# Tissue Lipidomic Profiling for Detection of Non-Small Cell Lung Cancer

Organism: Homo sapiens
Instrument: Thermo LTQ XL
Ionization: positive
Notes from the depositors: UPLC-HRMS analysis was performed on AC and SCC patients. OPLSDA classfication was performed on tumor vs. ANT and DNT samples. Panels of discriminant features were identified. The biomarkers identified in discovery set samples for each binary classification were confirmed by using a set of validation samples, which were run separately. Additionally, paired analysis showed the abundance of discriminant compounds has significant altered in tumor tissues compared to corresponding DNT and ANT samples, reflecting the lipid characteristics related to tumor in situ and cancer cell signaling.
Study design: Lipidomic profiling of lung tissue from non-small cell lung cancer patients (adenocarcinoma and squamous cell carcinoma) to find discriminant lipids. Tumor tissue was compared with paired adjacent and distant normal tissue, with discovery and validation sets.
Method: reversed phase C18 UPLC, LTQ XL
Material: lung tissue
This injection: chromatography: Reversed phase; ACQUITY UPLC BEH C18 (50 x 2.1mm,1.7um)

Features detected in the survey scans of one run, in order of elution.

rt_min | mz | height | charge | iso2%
8.94 | 551.3025 | 7.0e4 | - | -
8.94 | 273.5078 | 6.4e4 | - | -
8.94 | 794.7235 | 5.3e4 | - | -
8.94 | 768.6874 | 4.8e4 | - | -
8.94 | 737.5165 | 4.4e4 | - | -
8.94 | 1491.0948 | 3.8e4 | - | -
8.94 | 174.1600 | 2.5e4 | - | -
8.95 | 1484.1463 | 7.5e4 | 1 | 83
8.95 | 764.5746 | 3.7e4 | 1 | -
8.95 | 794.4653 | 3.0e4 | - | -
8.95 | 1488.1293 | 2.3e4 | - | -
8.96 | 795.5760 | 1.1e5 | - | -
8.96 | 1407.0281 | 9.6e4 | - | -
8.96 | 199.0731 | 5.9e4 | - | -
8.96 | 1473.0501 | 5.7e4 | - | -
8.96 | 495.2421 | 3.8e4 | - | -
8.96 | 794.4843 | 3.6e4 | - | -
8.96 | 123.0548 | 2.7e4 | - | -
8.96 | 385.3505 | 2.3e4 | - | -
8.98 | 769.5590 | 1.3e5 | - | -
8.98 | 311.0133 | 4.3e4 | - | -
8.98 | 185.6459 | 2.2e4 | - | -
8.99 | 794.6398 | 1.5e5 | - | -
8.99 | 767.5424 | 1.3e5 | - | -
8.99 | 102.0908 | 7.6e4 | - | -
8.99 | 736.5133 | 7.4e4 | - | -
8.99 | 815.5499 | 5.6e4 | - | -
8.99 | 784.5626 | 2.8e4 | - | -
8.99 | 199.0765 | 2.4e4 | - | -
8.99 | 742.4910 | 2.3e4 | - | -
9.01 | 102.1272 | 1.1e5 | - | -
9.01 | 197.2101 | 9.6e4 | - | -
9.01 | 812.5075 | 2.7e4 | - | -
9.02 | 784.5517 | 3.0e4 | - | -
9.04 | 1492.1101 | 6.3e4 | 1 | -
9.04 | 1435.0328 | 4.5e4 | 1 | 54
9.04 | 1497.0448 | 2.7e4 | 1 | -
9.04 | 784.6234 | 2.5e4 | - | -
9.04 | 429.3718 | 2.4e4 | - | -
9.05 | 772.5515 | 7.1e4 | 1 | -
9.07 | 1466.0939 | 4.1e4 | 1 | -
9.07 | 863.5633 | 2.9e4 | - | -
9.08 | 860.6147 | 1.8e5 | 1 | -
9.08 | 197.2123 | 8.0e4 | - | -
9.08 | 772.5221 | 3.4e4 | - | -
9.08 | 776.5956 | 2.6e4 | - | -
9.08 | 899.5312 | 2.3e4 | - | -
9.08 | 738.5433 | 2.2e4 | - | -
9.09 | 772.6217 | 9.0e4 | 1 | -
9.09 | 384.3466 | 8.1e4 | - | -
9.09 | 810.5565 | 7.5e4 | 1 | -
9.09 | 772.5448 | 6.8e4 | - | -
9.09 | 834.5564 | 6.5e4 | 1 | -
9.09 | 773.6227 | 4.5e4 | - | -
9.11 | 823.6285 | 3.9e4 | - | -
9.11 | 834.6769 | 3.5e4 | - | -
9.12 | 810.5016 | 2.9e4 | - | -
9.12 | 208.6528 | 2.8e4 | - | -
9.12 | 429.5087 | 2.8e4 | - | -
9.12 | 838.6029 | 2.7e4 | - | -
9.12 | 193.1488 | 2.6e4 | - | -
9.12 | 810.6980 | 2.6e4 | - | -
9.12 | 743.6008 | 2.4e4 | - | -
9.12 | 627.5053 | 2.3e4 | - | -
9.14 | 794.5844 | 7.2e4 | - | -
9.15 | 772.5568 | 7.8e4 | 1 | -
9.15 | 391.2837 | 7.7e4 | - | -
9.15 | 102.0908 | 7.5e4 | - | -
9.15 | 811.5704 | 6.4e4 | 1 | -
9.15 | 836.5767 | 3.3e4 | - | -
9.15 | 772.6394 | 3.1e4 | 1 | -
9.15 | 582.5087 | 2.6e4 | - | -
9.17 | 1486.0466 | 7.0e4 | - | -
9.17 | 202.6528 | 3.4e4 | - | -
9.17 | 1488.0524 | 3.1e4 | - | -
9.18 | 846.6345 | 5.1e4 | 1 | -
9.18 | 810.6744 | 5.0e4 | 1 | -
9.18 | 834.6554 | 4.0e4 | 1 | 69
9.20 | 810.5761 | 2.1e5 | 1 | -
9.20 | 810.6336 | 2.0e5 | 1 | -
9.20 | 810.5663 | 1.6e5 | 1 | -
9.20 | 834.6340 | 1.4e5 | 1 | 20
9.20 | 834.5747 | 1.3e5 | 1 | -
9.20 | 811.6354 | 1.2e5 | - | -
9.20 | 834.5645 | 9.3e4 | 1 | -
9.20 | 835.6365 | 8.0e4 | 1 | 65
9.20 | 1499.0723 | 7.4e4 | - | -
9.20 | 810.5189 | 3.2e4 | - | -
9.20 | 812.5165 | 2.6e4 | - | -
9.21 | 1487.0510 | 7.0e4 | - | -
9.21 | 864.6371 | 6.7e4 | 1 | -
9.21 | 748.6032 | 3.6e4 | - | -
9.21 | 810.7056 | 3.0e4 | - | -
9.21 | 1491.0615 | 2.9e4 | - | -
9.21 | 1482.0889 | 2.7e4 | 1 | -
9.23 | 429.5184 | 3.1e4 | - | -
9.23 | 844.6201 | 2.5e4 | - | -
9.23 | 845.6223 | 2.3e4 | - | -
9.24 | 568.5655 | 5.0e4 | 1 | -
9.24 | 199.0731 | 4.0e4 | - | -
9.24 | 684.5557 | 2.8e4 | - | -
9.25 | 608.5237 | 6.1e4 | - | -
9.25 | 724.4824 | 4.7e4 | 1 | -
9.25 | 724.6083 | 3.6e4 | - | -
9.25 | 836.5844 | 2.8e4 | - | -
9.25 | 724.4595 | 2.8e4 | - | -
9.27 | 1490.0572 | 4.0e4 | - | -
9.27 | 966.4204 | 2.4e4 | - | -
9.28 | 724.4973 | 1.6e5 | 1 | -
9.28 | 725.4996 | 7.1e4 | - | -
9.28 | 724.4860 | 6.2e4 | 1 | -
9.28 | 770.6512 | 3.3e4 | - | -
9.28 | 724.4478 | 2.8e4 | - | -
9.28 | 724.6747 | 2.2e4 | - | -
9.30 | 724.5645 | 1.2e5 | 1 | 22
9.30 | 1466.0577 | 5.8e4 | 1 | -
9.30 | 199.0698 | 3.7e4 | - | -
9.30 | 706.5121 | 3.4e4 | - | -
9.30 | 724.6352 | 2.4e4 | - | -
9.30 | 746.5094 | 2.3e4 | 1 | -
9.33 | 724.5577 | 1.7e5 | 1 | 9
9.33 | 724.5956 | 5.0e4 | - | -
9.33 | 724.6288 | 4.4e4 | - | -
9.33 | 724.4184 | 3.7e4 | 1 | -
9.33 | 609.5272 | 3.1e4 | - | -
9.33 | 103.1112 | 3.1e4 | - | -
9.33 | 745.6196 | 2.9e4 | - | -
9.33 | 724.6419 | 2.7e4 | - | -
9.34 | 750.5102 | 4.6e4 | - | -
9.34 | 1488.1698 | 3.8e4 | 1 | 49
9.36 | 160.8973 | 1.4e5 | - | -
9.36 | 725.5531 | 9.4e4 | - | -
9.36 | 725.5633 | 7.1e4 | 1 | -
9.36 | 770.5751 | 6.5e4 | 1 | -
9.36 | 771.6320 | 4.6e4 | - | -
9.37 | 744.6260 | 1.1e5 | 1 | -
9.37 | 770.6406 | 6.2e4 | 1 | -
9.37 | 725.4728 | 2.9e4 | - | -
9.37 | 725.5957 | 2.3e4 | - | -
9.39 | 161.0087 | 1.2e5 | - | -
9.39 | 744.6174 | 7.2e4 | - | -
9.39 | 163.8990 | 3.8e4 | - | -
9.39 | 724.4355 | 3.8e4 | - | -
9.39 | 806.6039 | 3.5e4 | 1 | -
9.39 | 720.5548 | 2.3e4 | - | -
9.40 | 724.5793 | 4.5e4 | 1 | -
9.40 | 724.6164 | 3.7e4 | - | -
9.40 | 181.1343 | 3.6e4 | - | -
9.41 | 163.7878 | 7.9e4 | - | -
9.41 | 1478.0770 | 6.1e4 | - | -
9.41 | 1492.0727 | 5.0e4 | - | -
9.41 | 724.6268 | 2.6e4 | - | -
9.43 | 815.5615 | 5.2e4 | - | -
9.43 | 429.5154 | 2.7e4 | - | -
9.44 | 197.2049 | 5.6e4 | - | -
9.47 | 1493.0767 | 6.2e4 | - | -
9.47 | 724.5891 | 6.0e4 | 1 | -
9.47 | 724.4701 | 5.8e4 | - | -
9.47 | 724.4615 | 3.3e4 | - | -
9.47 | 770.5417 | 2.3e4 | - | -
9.47 | 770.6776 | 2.2e4 | - | -
9.49 | 1262.0394 | 1.4e5 | 1 | 39
9.49 | 197.2110 | 6.0e4 | - | -
9.50 | 750.5157 | 1.0e5 | 1 | -
9.52 | 768.5538 | 2.1e5 | - | -
9.52 | 818.6041 | 9.7e4 | - | -
9.52 | 538.4749 | 4.0e4 | - | -
9.52 | 750.4804 | 3.7e4 | - | -
9.52 | 1308.1162 | 3.1e4 | 1 | -
9.52 | 1282.1021 | 2.4e4 | 1 | -
9.53 | 583.5766 | 8.9e4 | 1 | -
9.53 | 624.5188 | 8.3e4 | - | -
9.55 | 1288.0559 | 1.5e5 | 1 | 38
9.55 | 119.5610 | 6.6e4 | - | -
9.55 | 539.4984 | 4.4e4 | - | -
9.55 | 706.5749 | 2.8e4 | 1 | -
9.55 | 751.5953 | 2.3e4 | - | -
9.56 | 814.5583 | 1.2e5 | - | -
9.56 | 792.5749 | 1.1e5 | - | -
9.56 | 782.6049 | 9.5e4 | 1 | -
9.56 | 1098.0120 | 9.5e4 | 1 | 27
9.56 | 674.5116 | 5.3e4 | 1 | -
9.56 | 539.5360 | 4.4e4 | - | -
9.56 | 187.6381 | 2.2e4 | - | -
9.58 | 846.6358 | 6.5e4 | 1 | -
9.58 | 538.5606 | 4.0e4 | - | -
9.58 | 1326.0555 | 4.0e4 | 1 | -
9.58 | 538.4805 | 3.9e4 | - | -
9.58 | 750.6137 | 3.9e4 | - | -
9.58 | 560.5004 | 3.3e4 | - | -
9.58 | 625.5218 | 3.2e4 | - | -
9.58 | 823.6033 | 2.5e4 | - | -
9.59 | 719.6072 | 1.8e5 | 1 | -
9.59 | 750.5943 | 5.2e4 | - | -
9.59 | 730.5402 | 2.4e4 | - | -
9.60 | 704.5591 | 2.1e5 | 1 | 11
9.60 | 1298.0960 | 4.3e4 | 1 | 46
9.60 | 199.0795 | 3.3e4 | - | -
9.60 | 732.5299 | 2.9e4 | - | -
9.62 | 734.6761 | 6.6e4 | - | -
9.62 | 735.6289 | 5.9e4 | - | -
9.62 | 1478.1536 | 5.7e4 | 1 | 53
9.62 | 770.5872 | 4.1e4 | - | -
9.62 | 822.5989 | 3.8e4 | - | -
9.62 | 930.6064 | 2.8e4 | - | -
9.62 | 826.5578 | 2.4e4 | - | -
9.63 | 799.6024 | 8.8e4 | - | -
9.63 | 700.5277 | 8.7e4 | 1 | -
9.65 | 1462.0994 | 2.4e4 | - | -
9.66 | 429.5223 | 4.6e4 | - | -
9.66 | 762.6094 | 4.1e4 | - | -
9.66 | 1435.0911 | 2.8e4 | - | -
9.66 | 241.6074 | 2.4e4 | - | -
9.68 | 756.5502 | 5.0e4 | 1 | -
9.68 | 735.4234 | 4.5e4 | - | -
9.68 | 735.3448 | 3.9e4 | - | -
9.69 | 734.6654 | 1.9e5 | 1 | 16
9.69 | 564.5342 | 1.2e5 | - | -
9.69 | 199.0765 | 6.8e4 | - | -
9.69 | 907.6090 | 6.0e4 | - | -
9.69 | 735.3976 | 5.1e4 | - | -
9.69 | 734.2799 | 5.0e4 | - | -
9.69 | 735.1000 | 4.2e4 | - | -
9.69 | 736.8105 | 2.7e4 | - | -
9.69 | 800.6037 | 2.4e4 | - | -
9.69 | 1491.1170 | 2.3e4 | - | -
9.69 | 603.5066 | 2.2e4 | - | -
9.71 | 734.7554 | 9.9e4 | - | -
9.71 | 166.0192 | 8.3e4 | - | -
9.71 | 734.3289 | 5.7e4 | 2 | -
9.71 | 734.2582 | 5.1e4 | 2 | -
9.71 | 966.4189 | 3.9e4 | - | -
9.71 | 315.5683 | 2.5e4 | - | -
9.71 | 736.1520 | 2.4e4 | 2 | -
9.72 | 734.4400 | 1.2e5 | 2 | -
9.72 | 734.3780 | 1.0e5 | 2 | -
9.72 | 734.3194 | 5.0e4 | 2 | -
9.72 | 734.9935 | 4.5e4 | 3 | -
9.72 | 850.5364 | 4.0e4 | - | -
9.73 | 734.4471 | 1.4e5 | 1 | 26
9.73 | 734.4325 | 1.3e5 | 1 | 29
9.73 | 735.5009 | 1.1e5 | - | -
9.73 | 734.7477 | 1.1e5 | 1 | -
9.73 | 906.6046 | 1.0e5 | - | -
9.73 | 734.4034 | 9.9e4 | 3 | -
9.73 | 734.7880 | 8.3e4 | 2 | -
9.73 | 734.3474 | 7.3e4 | 2 | -
9.73 | 565.5374 | 4.7e4 | - | -
9.73 | 735.0877 | 4.2e4 | 3 | -
9.73 | 734.9522 | 4.2e4 | 3 | -
9.73 | 734.9593 | 3.4e4 | 3 | -
9.73 | 735.1855 | 3.4e4 | - | -
9.73 | 735.0215 | 3.2e4 | 3 | -
9.75 | 1468.1965 | 1.5e5 | - | -
9.75 | 735.4710 | 7.6e4 | - | -
9.75 | 183.7701 | 6.9e4 | - | -
9.75 | 735.1502 | 6.1e4 | 3 | -
9.75 | 429.5273 | 5.2e4 | - | -
9.75 | 734.2581 | 5.1e4 | 1 | -
9.75 | 734.8996 | 5.0e4 | 2 | -
9.75 | 735.7285 | 4.9e4 | - | -
9.75 | 1468.2511 | 4.6e4 | 1 | -
9.75 | 735.0054 | 4.5e4 | 3 | -
9.75 | 735.0240 | 3.6e4 | 3 | -
9.75 | 734.2134 | 3.6e4 | - | -
9.75 | 1229.9362 | 3.1e4 | - | -
9.75 | 1495.6166 | 2.9e4 | - | -
9.75 | 735.8471 | 2.8e4 | - | -
9.76 | 734.3697 | 8.3e4 | 3 | -
9.76 | 734.8913 | 7.0e4 | - | -
9.76 | 734.9448 | 4.9e4 | 3 | -
9.76 | 735.1772 | 4.4e4 | 2 | -
9.76 | 735.2670 | 4.3e4 | 2 | -
9.76 | 733.5697 | 3.8e4 | - | -
9.76 | 737.4691 | 3.0e4 | - | -
9.76 | 1469.3089 | 2.7e4 | - | -
9.76 | 367.2888 | 2.2e4 | - | -
9.78 | 183.6449 | 1.7e5 | 2 | -
9.78 | 273.5077 | 7.2e4 | - | -
9.78 | 734.3358 | 5.5e4 | - | -
9.78 | 734.9215 | 4.7e4 | - | -
9.78 | 734.2309 | 3.7e4 | - | -
9.78 | 761.5184 | 3.4e4 | - | -
9.78 | 734.9665 | 3.3e4 | - | -
9.78 | 199.0627 | 2.8e4 | - | -
9.79 | 735.6191 | 1.7e5 | - | -
9.79 | 735.5210 | 1.5e5 | 1 | -
9.79 | 737.5937 | 1.0e5 | - | -
9.79 | 735.4774 | 8.2e4 | - | -
9.79 | 183.8954 | 7.0e4 | - | -
9.79 | 735.0117 | 5.8e4 | 3 | -
9.79 | 734.9069 | 5.5e4 | - | -
9.79 | 735.0494 | 5.0e4 | 3 | -
9.79 | 734.2681 | 4.7e4 | - | -
9.79 | 734.3115 | 4.2e4 | - | -
9.79 | 735.1141 | 4.0e4 | 3 | -
9.79 | 197.2904 | 2.7e4 | - | -
9.81 | 734.4818 | 1.6e5 | 1 | -
9.81 | 734.4587 | 1.4e5 | 1 | -
9.81 | 734.4251 | 1.2e5 | 3 | -
9.81 | 197.2116 | 1.1e5 | - | -
9.81 | 734.7097 | 1.1e5 | 1 | 29
9.81 | 736.6084 | 9.3e4 | - | -
9.81 | 734.8257 | 6.9e4 | 2 | -
9.81 | 734.8110 | 6.7e4 | - | -
9.81 | 736.8873 | 5.4e4 | 1 | -
9.81 | 734.8847 | 4.4e4 | 2 | -
9.81 | 734.9163 | 3.9e4 | 2 | -
9.81 | 1494.0605 | 3.6e4 | - | -
9.81 | 728.8252 | 3.2e4 | - | -
9.81 | 735.8569 | 3.2e4 | - | -
9.81 | 736.4148 | 3.0e4 | - | -
9.81 | 367.0381 | 2.7e4 | - | -
9.81 | 761.5070 | 2.3e4 | - | -
9.82 | 734.4092 | 9.7e4 | 3 | -
9.82 | 734.3859 | 7.8e4 | 3 | -
9.82 | 734.9714 | 4.9e4 | - | -
9.82 | 736.5139 | 4.9e4 | - | -
9.82 | 733.6074 | 2.8e4 | - | -
9.82 | 740.1604 | 2.6e4 | - | -
9.84 | 734.6885 | 1.4e5 | 1 | -
9.84 | 199.0695 | 8.5e4 | - | -
9.84 | 1468.0341 | 6.8e4 | - | -
9.84 | 734.8314 | 6.5e4 | 2 | -
9.84 | 734.8614 | 6.0e4 | 2 | -
9.84 | 735.3615 | 4.9e4 | 3 | -
9.84 | 735.2317 | 3.8e4 | - | -
9.84 | 734.9963 | 3.6e4 | 3 | -
9.84 | 740.3865 | 2.7e4 | - | -
9.85 | 738.5791 | 1.5e5 | - | -
9.85 | 197.2081 | 1.4e5 | - | -
9.85 | 1495.2159 | 6.6e4 | - | -
9.85 | 734.3024 | 5.7e4 | 2 | -
9.86 | 1498.1581 | 1.7e5 | - | -
9.86 | 734.9320 | 6.6e4 | 2 | -
9.86 | 761.5134 | 6.4e4 | - | -
9.86 | 735.6850 | 5.5e4 | - | -
9.88 | 734.4924 | 1.6e5 | - | -
9.88 | 752.5585 | 1.2e5 | 1 | -
9.88 | 760.4925 | 7.1e4 | - | -
9.88 | 315.5835 | 3.4e4 | - | -
9.88 | 782.5682 | 2.8e4 | - | -
9.88 | 1229.8294 | 2.5e4 | - | -
9.88 | 737.1757 | 2.4e4 | - | -
9.89 | 735.6106 | 2.2e5 | 1 | -
9.89 | 760.5213 | 1.8e5 | - | -
9.89 | 734.6624 | 1.3e5 | - | -
9.89 | 735.6352 | 1.3e5 | 1 | -
9.89 | 735.5313 | 1.1e5 | 1 | -
9.89 | 734.8165 | 7.0e4 | - | -
9.89 | 734.8541 | 6.7e4 | - | -
9.89 | 734.2855 | 5.8e4 | - | -
9.89 | 186.8543 | 4.7e4 | - | -
9.91 | 760.6368 | 1.8e5 | - | -
9.91 | 760.5093 | 1.2e5 | - | -
9.91 | 760.4873 | 1.0e5 | 1 | -
9.91 | 734.4176 | 8.9e4 | - | -
9.91 | 794.5902 | 7.9e4 | 1 | -
9.91 | 1494.0875 | 7.5e4 | 1 | -
9.91 | 734.4619 | 7.4e4 | 3 | -
9.91 | 166.2420 | 5.9e4 | - | -
9.91 | 1499.1624 | 5.4e4 | - | -
9.91 | 760.4147 | 4.5e4 | 3 | -
9.91 | 734.2476 | 4.2e4 | - | -
9.91 | 618.5470 | 4.2e4 | - | -
9.91 | 241.6213 | 3.4e4 | - | -
9.91 | 283.6590 | 2.2e4 | - | -
9.92 | 760.4993 | 1.2e5 | 1 | -
9.92 | 199.0708 | 1.1e5 | - | -
9.92 | 760.8842 | 4.7e4 | - | -
9.92 | 760.3946 | 3.6e4 | 3 | -
9.92 | 192.7979 | 2.4e4 | - | -
9.94 | 734.5286 | 1.8e5 | - | -
9.94 | 283.7561 | 1.7e5 | - | -
9.94 | 1465.1674 | 1.1e5 | 1 | 47
9.94 | 171.6877 | 6.7e4 | - | -
9.94 | 171.5762 | 5.8e4 | - | -
9.94 | 760.3369 | 4.6e4 | - | -
9.94 | 760.4053 | 3.7e4 | 3 | -
9.94 | 760.3471 | 3.1e4 | - | -
9.94 | 760.3570 | 3.1e4 | - | -
9.94 | 524.5715 | 3.0e4 | - | -
9.95 | 1434.0878 | 1.7e5 | 1 | 42
9.95 | 761.7094 | 4.7e4 | - | -
9.95 | 283.8533 | 2.6e4 | - | -
9.96 | 190.1487 | 1.2e5 | - | -
9.96 | 810.6624 | 8.7e4 | - | -
9.96 | 761.6440 | 8.2e4 | - | -
9.96 | 429.5470 | 6.4e4 | - | -
9.96 | 966.4768 | 5.2e4 | - | -
9.96 | 761.4465 | 4.7e4 | - | -
9.96 | 315.5882 | 3.3e4 | - | -
9.96 | 197.1275 | 3.1e4 | - | -
9.98 | 761.5442 | 1.2e5 | 1 | -
9.98 | 199.0651 | 8.0e4 | - | -
9.98 | 810.7668 | 4.5e4 | - | -
9.98 | 761.4755 | 3.5e4 | - | -
9.99 | 168.9102 | 1.9e5 | - | -
9.99 | 811.5657 | 1.3e5 | - | -
9.99 | 761.5274 | 7.3e4 | - | -
